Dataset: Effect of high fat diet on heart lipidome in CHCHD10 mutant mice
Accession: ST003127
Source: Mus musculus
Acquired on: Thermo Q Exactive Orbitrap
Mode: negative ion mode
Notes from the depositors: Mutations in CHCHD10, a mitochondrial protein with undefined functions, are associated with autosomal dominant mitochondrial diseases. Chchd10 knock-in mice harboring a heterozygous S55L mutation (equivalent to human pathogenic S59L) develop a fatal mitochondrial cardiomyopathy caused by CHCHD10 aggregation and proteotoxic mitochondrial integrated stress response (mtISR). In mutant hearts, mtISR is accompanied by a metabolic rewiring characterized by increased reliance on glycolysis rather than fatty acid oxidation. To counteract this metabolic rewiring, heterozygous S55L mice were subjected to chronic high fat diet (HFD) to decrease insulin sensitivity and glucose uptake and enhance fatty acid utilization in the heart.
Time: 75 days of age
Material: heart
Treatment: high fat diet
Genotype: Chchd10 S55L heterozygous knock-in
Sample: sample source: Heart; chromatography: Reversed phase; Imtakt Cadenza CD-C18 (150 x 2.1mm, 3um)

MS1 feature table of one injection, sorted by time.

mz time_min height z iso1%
438.3002 7.07 1.3e5 1 24
598.2747 7.07 7.6e4 1 39
890.5419 7.07 5.0e4 1 48
473.3099 7.09 3.2e5 1 37
309.2803 7.09 7.1e4 1 19
528.2853 7.09 5.6e4 - -
650.3689 7.13 6.4e4 1 34
852.5620 7.13 4.3e4 1 43
636.3509 7.15 2.8e5 1 30
271.2282 7.15 1.9e5 1 19
508.3412 7.15 7.6e4 1 25
498.1929 7.15 7.4e4 1 32
653.3424 7.15 4.6e4 1 33
478.1350 7.15 4.6e4 - -
636.3895 7.17 3.2e5 1 32
704.3385 7.17 9.1e4 1 31
622.3735 7.17 8.2e4 1 34
558.3339 7.17 6.8e4 1 31
620.3352 7.17 5.4e4 - -
585.3528 7.19 1.4e5 1 31
550.3177 7.21 1.8e5 1 36
464.3159 7.21 8.2e4 1 24
523.2985 7.21 6.8e4 - -
437.2683 7.25 7.0e4 1 20
654.4008 7.27 6.5e4 1 40
471.3336 7.29 6.2e4 1 27
626.3493 7.31 1.6e5 1 36
652.3844 7.37 8.2e4 - -
231.9316 7.41 2.9e5 - -
576.3325 7.41 2.2e5 1 37
249.9781 7.41 1.8e5 - -
580.3260 7.41 1.1e5 1 27
549.3138 7.41 1.1e5 - -
365.2305 7.41 5.2e4 - -
653.3419 7.43 4.5e5 - -
594.3416 7.43 3.8e5 1 39
705.3408 7.43 3.5e5 - -
720.3111 7.43 2.5e5 - -
772.3243 7.43 2.4e5 - -
713.2842 7.43 2.2e5 - -
666.3993 7.43 1.9e5 1 48
709.4414 7.43 1.0e5 - -
736.2774 7.43 9.2e4 - -
738.2755 7.43 8.1e4 - -
949.5301 7.43 7.6e4 - -
382.2215 7.43 4.5e4 - -
297.2434 7.45 5.8e5 1 18
626.3204 7.45 2.9e5 1 44
714.2921 7.45 1.7e5 - -
782.2799 7.45 9.1e4 - -
669.4104 7.45 5.1e4 - -
727.3371 7.45 4.9e4 - -
1227.7007 7.47 4.3e5 1 55
698.3203 7.47 4.2e5 1 34
215.0098 7.47 2.7e5 - -
766.3082 7.47 2.0e5 - -
682.3421 7.47 1.6e5 - -
1149.6841 7.47 1.5e5 1 63
612.3883 7.47 1.4e5 1 31
568.0116 7.47 1.3e5 - -
1243.6729 7.47 1.3e5 1 112
497.3481 7.47 1.2e5 - -
834.2953 7.47 9.6e4 - -
513.3378 7.47 4.7e4 - -
710.2880 7.47 4.4e4 - -
1312.6704 7.47 4.4e4 - -
1176.6999 7.49 2.9e5 1 59
716.2921 7.49 2.0e5 1 56
1175.6864 7.49 1.7e5 - -
1190.6418 7.49 1.1e5 1 87
1003.6723 7.49 1.1e5 1 88
283.2638 7.49 1.0e5 - -
1259.6329 7.49 9.8e4 - -
1290.6749 7.49 9.0e4 - -
221.1545 7.49 4.6e4 - -
652.3236 7.51 5.1e5 - -
1108.7156 7.51 4.7e5 1 78
688.3213 7.51 2.9e5 - -
1081.6970 7.51 2.4e5 1 65
1143.6959 7.51 2.1e5 1 75
1221.6837 7.51 1.7e5 1 61
271.2280 7.53 1.6e5 1 16
1211.6853 7.53 1.2e5 1 32
654.3441 7.53 1.2e5 - -
773.3284 7.53 1.1e5 - -
628.3181 7.53 1.1e5 - -
1295.6878 7.53 1.1e5 - -
656.3772 7.53 8.7e4 - -
1166.6724 7.53 6.9e4 - -
849.2605 7.53 6.9e4 1 68
612.3520 7.53 6.8e4 - -
954.5744 7.53 6.6e4 1 87
1193.6925 7.53 6.0e4 - -
947.5146 7.53 5.4e4 - -
621.3358 7.54 4.8e5 1 35
594.3782 7.54 2.6e5 1 33
566.3477 7.54 1.2e5 1 33
756.3082 7.54 1.2e5 - -
694.3082 7.54 1.2e5 1 37
1245.6896 7.54 8.9e4 - -
755.2969 7.54 7.4e4 - -
709.2897 7.54 6.4e4 - -
1217.6720 7.54 6.1e4 - -
711.2978 7.54 5.7e4 - -
668.2873 7.54 5.5e4 - -
870.4045 7.54 5.4e4 - -
783.2969 7.54 5.1e4 - -
639.3594 7.54 4.8e4 - -
721.3281 7.56 2.1e5 1 26
781.2728 7.56 1.1e5 - -
788.2987 7.56 8.8e4 - -
689.3239 7.56 8.8e4 - -
789.3135 7.56 7.7e4 - -
706.3432 7.56 7.2e4 - -
767.3128 7.56 7.1e4 - -
643.3122 7.56 7.0e4 - -
564.3314 7.58 8.1e4 - -
840.3125 7.58 7.8e4 - -
705.3111 7.58 7.5e4 1 39
669.3144 7.58 5.4e4 - -
762.2960 7.58 5.1e4 - -
856.2870 7.58 4.7e4 1 75
647.3502 7.60 3.1e5 1 42
670.3307 7.60 4.8e4 - -
557.1086 7.62 5.4e5 1 36
620.1045 7.62 3.8e5 1 35
513.0640 7.62 1.4e5 1 32
593.0851 7.62 1.0e5 1 28
450.2994 7.62 9.6e4 - -
874.5462 7.62 6.6e4 1 47
671.1013 7.62 5.9e4 - -
603.1142 7.64 1.4e5 1 30
692.4513 7.68 2.1e5 - -
575.3293 7.68 5.3e4 - -
323.2594 7.72 8.0e4 - -
710.4628 7.72 7.5e4 1 44
602.3486 7.74 1.8e5 1 31
694.4308 7.74 1.2e5 - -
693.4550 7.74 1.0e5 - -
984.1513 7.74 9.9e4 - -
685.2465 7.74 7.2e4 - -
362.8754 7.74 4.5e4 - -
717.2366 7.74 4.4e4 - -
761.2078 7.74 4.3e4 - -
600.2692 7.76 3.1e5 - -
684.2725 7.76 3.1e5 1 31
1003.6742 7.76 3.0e5 1 49
578.3466 7.76 1.9e5 1 33
523.3644 7.76 1.2e5 1 26
1071.6619 7.76 1.1e5 1 43
648.2233 7.76 7.3e4 - -
627.2584 7.76 6.6e4 - -
1113.5657 7.76 5.7e4 - -
469.3172 7.76 5.3e4 - -
480.0390 7.76 5.0e4 - -
1067.5723 7.76 4.8e4 - -
554.2423 7.76 4.6e4 - -
827.3742 7.76 4.3e4 - -
665.3560 7.76 4.3e4 - -
633.2765 7.78 2.5e5 1 19
1051.5964 7.78 2.3e5 1 59
1068.5856 7.78 2.1e5 1 51
580.2348 7.78 2.0e5 1 26
1081.5848 7.78 1.5e5 1 62
1103.5663 7.78 1.4e5 1 40
1464.9254 7.78 1.4e5 - -
1119.5862 7.78 1.2e5 1 59
1486.9087 7.78 1.1e5 1 78
700.2470 7.78 9.8e4 - -
752.2594 7.78 9.2e4 - -
605.1751 7.78 8.6e4 - -
1442.9400 7.78 8.4e4 1 85
1045.5793 7.78 8.2e4 - -
544.2802 7.78 6.6e4 - -
594.2904 7.78 5.6e4 - -
649.3455 7.78 4.7e4 - -
662.2402 7.78 4.7e4 - -
578.2872 7.80 5.5e5 1 28
564.2704 7.80 3.9e5 - -
610.2676 7.80 3.6e5 1 32
621.2378 7.80 2.1e5 1 31
632.2588 7.80 1.8e5 - -
625.2301 7.80 1.5e5 1 35
999.5835 7.80 1.5e5 1 78
283.2637 7.80 1.3e5 1 16
668.2562 7.80 1.2e5 1 30
628.2400 7.80 1.2e5 1 35
693.2201 7.80 1.0e5 1 56
543.3051 7.80 9.0e4 - -
1046.6001 7.80 7.9e4 1 61
1014.5381 7.80 7.6e4 1 99
1059.6029 7.80 6.8e4 - -
674.2430 7.80 6.0e4 - -
480.5890 7.80 5.9e4 - -
1136.5685 7.80 5.9e4 - -
1041.5677 7.80 5.8e4 1 60
649.2490 7.80 5.7e4 - -
762.2137 7.80 5.5e4 - -
541.3745 7.80 5.2e4 - -
689.3768 7.80 5.0e4 - -
